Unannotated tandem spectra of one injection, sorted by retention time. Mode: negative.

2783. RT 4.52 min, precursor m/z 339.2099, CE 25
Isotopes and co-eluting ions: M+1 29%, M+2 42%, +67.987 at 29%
134.976 22
150.858 20
156.998 21
158.929 36
174.792 24
186.941 30
279.957 26
281.250 100
288.904 32
337.375 24

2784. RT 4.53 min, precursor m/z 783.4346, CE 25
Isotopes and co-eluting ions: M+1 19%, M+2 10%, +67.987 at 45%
142.974 5
174.957 7
217.948 6
411.208 100
647.461 63

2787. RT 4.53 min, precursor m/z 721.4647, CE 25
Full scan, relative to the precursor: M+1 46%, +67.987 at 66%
90.026 7
112.985 20
169.858 8
215.013 11
281.250 50
301.904 8
349.236 100
382.928 8
585.490 18

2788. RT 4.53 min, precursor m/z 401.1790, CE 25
96.959 10
96.969 15
112.985 28
174.957 4
180.974 5
231.740 4
264.879 5
313.100 9
331.113 21
332.333 5
357.091 16
401.179 100

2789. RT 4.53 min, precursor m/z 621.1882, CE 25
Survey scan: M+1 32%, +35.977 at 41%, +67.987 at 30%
112.985 100
180.972 28
217.041 38
270.709 21
281.248 28
345.014 28
348.914 28
349.236 72
485.158 31
540.460 23

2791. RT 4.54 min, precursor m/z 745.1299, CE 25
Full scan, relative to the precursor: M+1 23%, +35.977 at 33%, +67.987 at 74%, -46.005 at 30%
146.580 14
174.956 38
304.915 29
541.167 100

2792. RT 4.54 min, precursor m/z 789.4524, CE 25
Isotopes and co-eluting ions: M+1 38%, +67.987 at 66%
78.020 14
112.985 49
281.250 30
337.882 13
349.238 100
485.155 21
566.143 13
585.484 27
618.225 13
683.470 16

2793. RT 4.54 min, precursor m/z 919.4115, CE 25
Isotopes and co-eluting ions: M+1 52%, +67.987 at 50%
90.090 19
126.170 17
174.957 36
411.209 100
506.214 20
588.577 19
647.463 51
655.665 19
808.656 19
859.213 20
885.854 23

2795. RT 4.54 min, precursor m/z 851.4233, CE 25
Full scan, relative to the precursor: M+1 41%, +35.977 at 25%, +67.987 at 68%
123.082 11
174.956 18
244.058 10
372.768 11
411.209 100
479.198 15
500.500 12
647.452 63
717.454 11

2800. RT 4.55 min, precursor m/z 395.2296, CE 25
102.948 6
146.939 21
174.955 61
190.928 54
191.946 13
242.944 10
367.234 39
384.183 6
395.229 100

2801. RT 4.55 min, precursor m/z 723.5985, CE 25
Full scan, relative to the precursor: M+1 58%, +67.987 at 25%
265.986 3
283.265 100
284.267 4
316.882 3
723.602 21

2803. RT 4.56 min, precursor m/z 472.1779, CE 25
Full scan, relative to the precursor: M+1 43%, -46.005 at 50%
76.003 57
86.104 55
88.906 56
199.151 58
215.963 99
237.959 60
238.880 65
383.188 100
427.178 67

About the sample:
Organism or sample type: Homo sapiens
Mass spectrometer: ABI Sciex 6600 TripleTOF
Study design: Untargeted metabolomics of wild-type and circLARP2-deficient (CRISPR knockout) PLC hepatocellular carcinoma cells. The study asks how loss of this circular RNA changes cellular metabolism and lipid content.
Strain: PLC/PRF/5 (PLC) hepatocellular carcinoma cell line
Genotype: circLARP2 knockout
Material: Cultured cells
Sample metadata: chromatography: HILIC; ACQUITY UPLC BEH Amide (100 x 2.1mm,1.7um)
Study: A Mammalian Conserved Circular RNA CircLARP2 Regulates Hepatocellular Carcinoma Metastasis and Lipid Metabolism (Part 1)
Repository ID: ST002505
